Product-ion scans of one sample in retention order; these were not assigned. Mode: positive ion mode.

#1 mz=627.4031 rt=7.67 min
89.0596:4 133.0851:3 161.1281:1 166.0885:1 175.0990:1 177.1131:3 188.1018:1 221.1365:2 283.2642:1 309.2802:1 311.2942:32 312.2979:7 313.3000:1 421.3472:1 437.3334:2 438.3277:1 439.3539:1 616.9068:3 617.4127:1 623.9002:1 624.0296:4 624.3978:2 624.4626:2 624.9210:6 625.0329:1 625.0685:1 625.4268:7 627.4017:100

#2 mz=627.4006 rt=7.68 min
89.0592:1 123.1157:1 133.0863:2 149.1191:1 177.1107:1 188.1012:1 199.1235:1 210.1132:1 221.1377:1 227.1279:1 254.1418:1 283.2638:1 309.2780:1 311.2421:1 311.2946:18 312.2976:3 313.2990:1 425.3413:1 439.3528:1 616.4031:1 616.9063:1 617.4226:1 623.8847:2 624.0325:3 624.3920:1 624.9222:6 625.4236:5 627.4010:100

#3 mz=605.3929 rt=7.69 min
89.0601:4 124.0762:1 133.0848:7 155.0960:1 175.1331:1 177.1126:5 200.1330:1 221.1380:1 232.1310:1 265.1620:1 267.2633:1 283.2033:1 283.2538:1 285.2798:1 311.2944:32 312.2972:6 313.2971:2 324.3305:1 331.1751:1 377.2185:1 421.2411:1 594.3967:1 594.8962:1 601.4351:2 602.4319:9 602.9135:4 603.4323:9 605.3886:100

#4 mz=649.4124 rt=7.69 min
89.0585:4 133.0864:1 144.0779:2 166.1239:1 184.0644:2 192.1354:2 197.1254:1 204.1550:2 210.1195:2 215.1244:2 276.1513:2 283.2604:1 307.2705:2 309.2744:4 311.2938:16 312.2966:4 363.2542:1 365.2553:3 369.2247:2 461.3695:2 475.3415:2 645.4572:10 646.3937:2 646.4570:34 646.5668:2 646.9319:3 647.4642:16 649.4149:100

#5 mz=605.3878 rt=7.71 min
81.0773:1 89.0582:2 133.0868:1 177.1121:2 233.0630:1 240.1283:1 276.1534:1 293.1935:1 311.2937:16 312.2993:4 313.2919:1 329.3118:1 387.2722:2 411.3156:1 469.3495:1 572.8918:1 584.3625:1 594.3881:1 594.4289:1 595.3959:1 595.8973:1 601.4278:2 601.8738:1 602.3669:1 602.4358:5 602.9054:7 603.4106:5 605.3873:100

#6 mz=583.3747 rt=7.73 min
87.0428:1 89.0617:1 133.0840:2 157.0930:1 177.1141:2 188.1141:1 241.2528:1 243.1660:1 309.2856:1 311.2944:11 312.2943:4 393.2918:1 439.2524:1 443.3694:1 558.0187:1 572.3788:2 572.8887:2 580.3823:1 580.8967:2 581.3912:3 583.3737:100

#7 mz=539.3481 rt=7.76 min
89.0602:2 133.0841:1 140.0912:1 188.1043:1 196.0809:1 211.1272:1 268.2791:1 298.1587:1 309.2934:1 311.2917:18 312.2939:2 313.2962:1 345.2064:1 381.3392:1 462.3820:1 498.7592:1 528.3517:2 529.3609:1 536.3647:1 536.8456:1 537.3728:4 539.3491:100

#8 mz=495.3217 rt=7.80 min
81.0777:1 83.0816:1 89.0554:2 109.0734:1 113.0592:1 119.0872:1 121.0629:1 131.0861:2 133.0835:2 188.1169:2 195.0643:1 196.0824:1 199.1269:1 204.1405:1 265.1555:2 280.0706:1 311.2945:10 312.2937:2 332.2186:1 343.7444:1 391.3512:1 453.3233:1 454.3485:1 467.2871:1 492.3194:2 493.2751:1 493.3459:5 495.3225:100

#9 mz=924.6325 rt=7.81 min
312.2981:2 639.3528:2 921.6072:1 924.6307:100

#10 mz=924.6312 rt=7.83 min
311.2990:1 312.2944:1 639.3588:1 920.5984:1 921.6139:2 922.0107:2 922.5424:1 924.6317:100

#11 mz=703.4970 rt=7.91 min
419.2255:1 703.4972:100

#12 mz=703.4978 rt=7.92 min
419.2235:1 703.4974:100

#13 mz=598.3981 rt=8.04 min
89.0588:2 118.0905:1 133.0852:2 177.1127:1 192.1389:1 221.1481:1 232.1248:1 243.1615:1 254.1414:1 259.1379:1 311.2980:1 320.1785:1 320.6857:1 339.3239:1 409.3575:1 427.3570:1 439.2505:1 455.3785:1 461.7748:1 583.4512:1 587.4091:1 587.9037:1 588.4073:1 595.4230:1 595.9324:3 596.3266:1 596.4238:6 598.3966:100

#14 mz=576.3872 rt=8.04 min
89.0587:5 97.1018:1 133.0834:2 144.0814:1 155.1009:2 166.0894:2 177.1121:4 188.1004:1 190.1196:1 199.1220:1 221.1360:3 232.1289:1 241.1645:1 254.1580:1 265.1599:1 336.2568:1 337.3053:2 338.3132:2 339.3143:1 358.7730:1 565.3965:2 565.8887:3 572.4178:1 573.3854:2 573.4274:4 573.9058:3 574.4102:3 576.3841:100

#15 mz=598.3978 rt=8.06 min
81.0662:1 89.0605:2 97.1023:1 119.0852:2 133.0928:3 166.0889:2 171.1135:1 174.0930:1 177.1664:1 183.1027:2 232.1245:2 241.1420:2 254.1430:3 283.2625:1 298.6739:2 311.2883:2 386.2365:1 451.3654:2 555.4930:2 587.4075:1 587.9076:4 595.4034:3 595.4561:2 595.8295:1 595.9162:6 596.3536:2 596.4096:10 598.3978:100

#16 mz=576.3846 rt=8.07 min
89.0607:2 111.1145:1 133.0838:2 143.1033:1 144.0697:2 146.1118:1 166.0914:1 175.0947:1 177.1131:2 178.1181:2 210.1160:2 219.1220:1 221.1359:2 303.1941:1 311.2988:1 321.1613:1 337.3093:2 380.2938:1 439.2551:3 457.3016:1 561.4255:1 565.3930:2 565.8994:2 569.3105:1 573.4248:6 573.9087:7 574.3984:2 576.3857:100

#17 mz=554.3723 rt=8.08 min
89.0586:3 102.0678:1 124.0783:1 144.0739:1 177.1101:2 188.1059:1 195.1357:1 199.1237:2 210.1142:1 221.1347:1 254.1375:1 311.2896:1 336.7546:1 377.2166:1 399.3231:1 406.2560:1 409.9658:1 471.3246:1 525.3027:1 535.3345:1 539.4212:1 543.3786:3 543.8787:3 551.3965:4 551.8912:1 552.3886:5 554.3706:100

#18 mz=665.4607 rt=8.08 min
117.0883:1 125.0911:2 135.1035:1 171.1023:2 177.1191:1 184.0742:3 211.0955:2 217.1071:1 227.1254:1 309.2842:1 311.2941:3 388.2480:1 409.2186:6 455.3893:1 456.3769:1 477.3526:4 478.3579:2 483.3489:1 505.3586:2 507.3670:1 627.4711:1 662.3882:1 662.4353:2 662.9153:1 663.4377:5 663.4778:6 663.9473:2 665.4605:100

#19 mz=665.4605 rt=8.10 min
119.0489:1 151.1491:2 175.1154:2 183.1075:1 199.1320:2 211.0897:4 212.0911:2 283.2657:1 309.2779:1 310.2842:2 311.2948:4 316.1249:1 407.2422:1 409.2144:8 455.3707:3 477.3528:7 478.3628:1 505.3514:7 506.3445:2 506.3752:3 591.5518:1 633.4102:2 662.4198:3 662.4572:2 663.4666:7 663.5322:2 663.7365:1 665.4592:100

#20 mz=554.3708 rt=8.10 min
85.1000:2 89.0674:1 101.0934:1 124.0873:1 125.0956:2 130.0925:1 133.0824:2 153.1197:2 166.0892:3 188.0996:3 199.1290:2 199.1932:2 231.1217:2 254.1403:2 275.2086:1 276.1660:2 289.1565:2 293.2400:2 395.2294:2 523.2749:1 535.4575:2 536.3715:1 543.3701:1 551.3915:8 551.9065:2 552.3370:3 552.4030:5 554.3712:100

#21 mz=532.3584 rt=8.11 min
89.0574:2 97.0996:2 99.1147:1 117.0899:2 133.0845:3 155.1684:1 166.0890:3 177.1109:1 188.0980:1 211.2393:2 221.1355:3 245.1326:2 249.1218:2 254.1439:5 265.1680:3 328.2353:2 341.2970:2 393.2073:2 395.2232:2 458.3181:1 502.4364:3 511.3954:2 521.3605:2 529.3940:3 529.4318:2 530.3317:1 530.3678:3 532.3572:100

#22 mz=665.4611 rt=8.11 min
143.1073:3 171.0989:3 184.0701:6 189.0922:3 189.1688:3 192.1449:3 225.1688:3 243.2006:4 283.2650:4 293.2042:3 309.2798:8 310.2033:3 311.2965:6 409.2218:12 410.2306:3 412.4293:3 455.2521:3 478.3764:4 482.3777:4 483.3729:3 505.3633:3 652.4943:4 662.4567:12 662.5121:4 662.9287:6 663.4548:16 663.4964:13 665.4610:100

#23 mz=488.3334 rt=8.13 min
85.1025:1 89.0611:4 109.1081:2 119.0544:2 131.0546:1 133.0866:4 144.0743:1 157.1124:2 188.1007:2 195.1474:2 199.0502:2 199.1245:1 205.1153:2 225.0515:2 233.1182:2 235.1329:3 254.1339:2 336.2141:2 351.1814:2 351.7130:2 362.2226:2 397.2966:2 408.3595:2 477.8367:2 481.2635:3 485.3571:4 486.3549:2 488.3325:100

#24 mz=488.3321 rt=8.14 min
80.0560:1 95.0843:1 133.0853:2 144.0767:5 166.0925:2 177.1130:2 188.1009:2 205.1987:1 210.1198:1 222.0760:1 233.1125:2 234.1070:2 235.1413:2 254.1425:3 265.1620:2 283.1542:1 297.2496:1 311.3071:1 338.3179:2 351.1977:2 399.3431:1 468.3864:2 469.2254:1 477.8404:2 477.8679:2 481.2513:2 485.3613:4 488.3329:100

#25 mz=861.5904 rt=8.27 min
155.1065:3 191.1381:3 215.1307:6 227.2004:6 233.1133:3 233.1646:3 275.1938:4 283.0217:3 301.0326:3 311.2887:7 322.2439:3 410.2966:3 417.2709:3 485.3615:3 508.6774:3 717.4990:3 749.4905:3 857.5111:3 857.5880:12 857.6295:8 857.6782:3 857.9921:4 858.5585:9 858.5910:8 859.0540:8 859.5741:13 859.6527:5 861.5907:100

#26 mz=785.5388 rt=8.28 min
99.0777:2 103.0723:2 117.0979:3 133.0889:3 157.1232:2 177.1134:2 199.1300:4 215.1364:3 233.1678:4 275.1957:2 302.7000:2 309.2801:2 311.1371:2 353.2230:2 391.2311:2 410.3074:2 425.3516:3 568.3111:3 701.9694:2 745.9986:2 781.5382:3 781.9737:2 782.0085:3 782.5101:6 783.0032:5 783.5143:14 784.0383:6 785.5404:100

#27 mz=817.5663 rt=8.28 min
95.0502:2 115.0743:1 135.1187:2 157.1110:2 171.1430:2 184.0739:3 192.1387:2 213.0623:2 234.1815:2 273.1869:2 277.2175:2 283.2637:2 311.2900:1 383.2168:1 617.3904:3 662.4760:2 813.4665:2 813.5618:4 813.6041:5 814.5089:2 814.5723:3 814.6250:4 815.0220:2 815.5264:5 815.5829:6 816.0018:2 816.0435:2 817.5649:100

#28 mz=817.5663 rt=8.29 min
101.0990:1 184.0768:4 199.1332:2 199.1674:1 216.1312:1 227.1973:1 228.2049:2 254.9654:1 310.2877:1 311.2930:1 370.2390:1 375.1772:1 434.3152:1 460.2332:1 483.3729:1 539.3306:1 645.4211:2 678.1006:1 705.4678:1 803.0309:1 813.5675:3 814.1683:2 814.5423:3 814.5660:3 815.5704:6 815.8409:2 816.0009:2 817.5632:100

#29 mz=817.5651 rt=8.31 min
95.0816:2 121.0983:2 159.1097:2 223.0988:2 253.8392:2 269.1378:2 277.2149:2 309.2789:4 311.2847:2 335.2273:2 399.2363:2 617.4181:2 732.5035:2 790.9908:2 798.5404:2 801.4901:2 802.5094:2 813.4927:3 813.5677:6 814.0357:2 814.5042:2 814.5723:6 814.6764:3 815.0254:3 815.5093:4 815.5519:4 815.6080:5 817.5665:100

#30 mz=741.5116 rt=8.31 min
155.1057:3 162.1332:3 165.0993:4 171.1443:3 191.1052:3 192.1342:4 227.1039:4 309.2796:4 310.2799:3 312.3017:4 347.7515:3 442.7126:3 460.3466:3 462.3088:3 469.2406:4 548.4008:4 553.4373:3 662.4764:3 663.4559:4 693.8993:3 722.9597:3 737.5136:4 738.4845:6 738.5464:4 739.4844:16 739.5579:7 739.9565:3 741.5144:100

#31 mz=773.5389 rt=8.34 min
99.0799:1 108.0864:1 117.0891:4 157.1015:1 175.1335:2 181.1231:1 186.1215:2 199.1701:2 213.1754:1 215.1464:3 227.2048:2 228.2061:2 273.1880:2 291.2116:1 302.2089:2 309.2778:1 331.2018:1 499.3838:1 601.4015:1 769.5352:4 769.5858:2 770.5203:2 770.5587:1 770.5989:2 771.5197:5 771.6168:1 772.0062:1 773.5370:100

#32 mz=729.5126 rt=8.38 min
101.0578:2 121.1029:1 175.1305:2 177.1142:1 181.0445:1 213.1189:1 217.1036:3 218.1068:1 251.2042:1 283.0356:1 291.2284:1 311.2946:2 371.2242:2 465.3276:2 483.3615:1 529.3512:2 648.4099:1 697.5419:1 725.5203:2 725.9648:2 726.0148:1 726.4768:2 726.5464:2 726.9446:2 727.0060:2 727.5266:6 727.9655:1 729.5107:100

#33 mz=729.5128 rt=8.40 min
101.0655:2 117.0965:1 118.0935:1 169.1209:2 184.2178:1 197.1360:2 217.1010:2 218.1063:1 244.1547:1 303.2405:1 314.2097:1 337.2360:2 339.3241:3 524.8151:2 529.3336:2 534.3824:2 535.3981:2 585.3989:3 589.4296:2 669.2709:1 725.5283:2 725.5662:3 726.5183:5 726.9655:4 727.4973:7 727.5577:4 727.7729:1 729.5146:100

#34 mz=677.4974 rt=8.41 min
119.0905:2 156.1092:2 156.1386:4 183.1337:3 188.1092:3 192.1353:3 193.1427:2 199.1316:3 227.1969:3 267.9559:3 283.2539:3 309.2811:3 310.2838:3 393.2233:2 419.2263:3 425.2571:3 489.3415:2 490.3564:2 505.3594:4 591.3690:3 663.4767:4 673.9315:3 674.4739:7 674.5222:6 674.6317:5 675.4404:7 675.4874:14 677.4935:100

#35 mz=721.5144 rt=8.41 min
145.1137:2 157.1028:3 192.1487:3 211.0958:2 216.0938:3 227.1966:6 239.1287:3 261.1222:2 279.1847:2 340.3375:4 437.2068:5 519.2642:2 532.3489:2 533.3854:6 547.7115:2 589.5278:2 714.1011:2 717.4906:4 717.5443:5 717.8887:2 717.9628:3 718.4581:3 718.4929:3 718.5507:8 718.6935:3 719.4824:10 719.5620:4 721.5199:100

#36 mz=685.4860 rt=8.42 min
167.0546:2 225.0430:2 239.2352:2 248.8347:2 276.2034:2 281.0514:2 285.0086:2 299.0588:4 313.2711:2 339.3210:1 355.0714:4 359.0355:3 371.0992:6 401.2150:2 428.2589:1 429.0879:4 445.1256:3 491.3773:2 546.4011:2 681.4670:2 682.5010:6 682.9338:2 682.9670:2 683.4012:2 683.4759:6 683.4980:6 683.5489:2 685.4863:100

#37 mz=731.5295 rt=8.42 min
101.0610:2 109.1034:1 113.0931:1 157.1075:1 176.1354:1 193.1204:1 202.1321:1 223.0822:1 233.1745:1 283.2617:2 309.2726:3 333.1627:2 347.2020:1 401.2231:1 419.2175:2 533.4570:1 537.2972:2 569.3871:1 571.3835:1 575.3837:1 645.4344:1 683.5859:1 728.4707:2 728.9690:2 729.0019:2 729.5132:29 729.9776:3 731.5271:100

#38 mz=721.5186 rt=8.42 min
89.0605:4 155.0711:2 199.1686:2 232.0871:2 287.1510:2 303.1429:2 307.2615:2 309.2857:4 331.1689:2 339.3324:2 357.2179:2 407.3730:2 425.3426:2 533.3524:2 585.4374:2 635.4186:2 637.9660:2 679.4857:2 701.5835:2 717.5201:2 718.5046:4 718.5646:2 719.4247:2 719.4835:4 719.5128:5 719.5972:3 719.9570:3 721.5225:100

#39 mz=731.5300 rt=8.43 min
131.0697:2 192.1314:1 195.0985:1 203.1853:1 215.1224:2 233.1775:1 269.2011:1 277.1480:1 287.1440:1 300.2951:1 309.2762:1 311.2847:1 417.2397:1 419.2227:2 531.3905:1 559.1978:1 603.5262:1 727.5325:1 728.4440:2 728.4875:2 728.5337:2 728.5814:1 728.6917:1 728.9973:3 729.5167:12 729.9236:1 729.9805:2 731.5298:100

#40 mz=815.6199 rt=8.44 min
117.0496:3 145.1200:8 173.1433:3 197.1164:3 212.1340:4 215.1355:3 289.2376:3 303.1908:4 309.2774:6 321.2392:3 397.3044:3 506.4147:3 523.3983:4 537.3375:4 775.5690:4 777.5620:4 811.5928:8 812.0031:3 812.4794:4 812.5508:12 812.6294:8 813.0115:4 813.0652:3 813.5362:7 813.5869:8 814.0172:5 814.0671:3 815.6197:100

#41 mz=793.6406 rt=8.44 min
117.0870:11 133.0880:7 145.1207:100 146.1229:8 155.1048:7 175.0761:8 175.1303:13 213.1075:6 217.1791:8 251.1559:6 275.2061:6 289.2369:11 309.2792:8 310.2787:11 311.2928:9 320.2533:6 349.2561:6 363.2204:6 589.3961:6 789.5165:10 789.5701:18 790.0165:8 790.4991:32 790.5627:23 791.0175:13 791.4390:6 791.5419:35 792.0419:6

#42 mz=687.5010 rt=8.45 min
81.0696:1 99.0800:1 129.0559:1 133.0837:1 199.1563:1 235.1553:1 268.1139:1 285.0058:2 311.2932:2 314.1977:1 340.3348:1 372.1012:1 373.0918:1 403.2369:1 445.1159:2 446.1229:1 481.7747:1 683.5132:1 684.4177:1 684.4767:3 684.5484:1 684.9764:2 685.3553:2 685.4870:38 685.6826:1 685.9509:1 685.9829:1 687.5015:100

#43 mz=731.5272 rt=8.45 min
89.0561:2 109.1001:2 183.0999:2 189.0707:2 201.1160:2 231.1341:2 277.1798:2 310.2831:2 311.2965:6 340.2191:2 401.2299:3 470.2145:2 493.4194:2 517.3671:2 526.3561:2 537.3932:2 585.4330:2 616.5819:2 631.4447:3 669.4210:2 703.7605:2 726.9659:2 728.2986:2 728.4828:9 728.9829:2 729.2006:2 729.5156:17 731.5276:100

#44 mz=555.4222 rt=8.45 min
105.0575:2 119.0882:2 145.1026:2 155.1062:1 171.1958:1 175.1469:1 177.1745:1 181.1570:2 187.1133:1 209.0792:1 217.1019:1 231.2186:2 262.1298:2 262.2567:2 263.2468:1 280.2621:4 297.2740:2 298.2770:2 313.1503:1 314.2700:3 365.1439:2 383.3395:2 534.4923:4 552.3711:2 553.3685:2 553.4831:2 553.8927:2 555.4214:100

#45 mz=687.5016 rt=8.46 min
95.0849:1 133.0893:1 166.1216:1 185.1195:1 213.1517:1 338.2727:1 347.2458:1 359.0165:1 371.0987:1 372.1033:1 403.3120:1 429.0900:1 429.2748:1 430.2634:1 443.2266:1 445.1143:1 507.3989:1 649.4281:1 667.5157:1 672.9703:1 683.4825:1 684.4766:4 684.5236:2 684.9749:3 685.4860:30 685.5735:3 685.9649:1 687.5012:100

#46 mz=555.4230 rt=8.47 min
119.0818:3 135.1169:3 149.0562:2 152.1196:3 159.1159:2 165.0980:2 187.1524:2 217.1514:2 223.0932:2 233.1516:2 239.1327:2 276.0227:2 278.2185:3 283.1665:2 309.2068:3 309.2755:2 320.3498:2 339.2232:2 363.1057:2 370.2998:2 424.3910:2 539.4249:2 552.3771:3 552.5090:2 553.0605:3 553.2426:2 553.4172:3 555.4211:100

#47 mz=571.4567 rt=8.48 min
135.0038:2 157.0836:5 171.1459:2 180.1829:3 214.1098:2 218.2018:2 229.1488:2 242.1640:2 273.1844:3 273.2451:2 285.1227:2 295.1395:2 317.1718:10 319.2857:2 332.1638:2 378.1747:2 393.3448:2 396.4149:2 408.3531:2 415.2454:2 515.4534:2 565.6178:3 567.8979:3 568.4003:3 568.4361:3 569.2451:3 569.4380:13 571.4519:100

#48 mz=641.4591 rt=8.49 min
85.1084:4 95.0852:3 159.1220:3 175.1083:5 227.1383:3 229.1340:3 244.1660:3 283.1422:3 309.2738:3 311.2928:7 339.3302:9 340.3299:6 359.3016:4 401.2033:3 407.3612:3 411.3644:5 453.3211:3 460.3130:4 469.3614:4 601.4418:3 621.5138:4 637.4601:4 638.4294:11 638.5170:8 638.9451:4 639.4230:7 639.4789:13 641.4608:100

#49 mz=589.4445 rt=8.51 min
109.0987:2 127.0935:2 133.0869:3 159.1135:4 171.0602:2 171.1124:2 177.1245:2 225.9377:3 228.1346:2 281.2966:4 309.3222:4 311.2910:2 336.2224:2 339.2907:2 372.2712:2 395.3692:4 413.3812:5 414.3905:3 558.0153:3 585.8654:2 586.0461:5 586.3667:2 587.0538:3 587.3527:3 587.3887:5 587.4286:5 587.4749:4 589.4465:100

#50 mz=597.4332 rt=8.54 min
79.0516:4 111.0681:4 132.1168:4 135.1196:4 137.1346:6 170.1173:6 175.1539:5 192.1400:5 214.1199:4 229.1372:5 243.2125:6 259.1044:4 289.1907:4 310.2412:4 312.2872:6 317.1689:5 394.2654:7 477.2952:4 560.4961:6 582.3944:5 594.4046:11 594.4604:12 594.7192:6 594.8862:8 595.3926:6 595.4468:12 595.8867:6 597.4333:100

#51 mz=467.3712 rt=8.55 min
89.0440:2 99.0511:4 123.0520:3 135.1127:3 136.0740:2 143.1015:2 171.1144:3 173.0813:3 189.1248:2 227.1754:4 244.0458:3 247.2006:4 276.9040:3 289.1031:3 302.1426:3 319.2242:2 327.1470:3 328.2020:3 421.3349:4 436.2942:4 450.4189:3 465.3404:5 467.3674:100
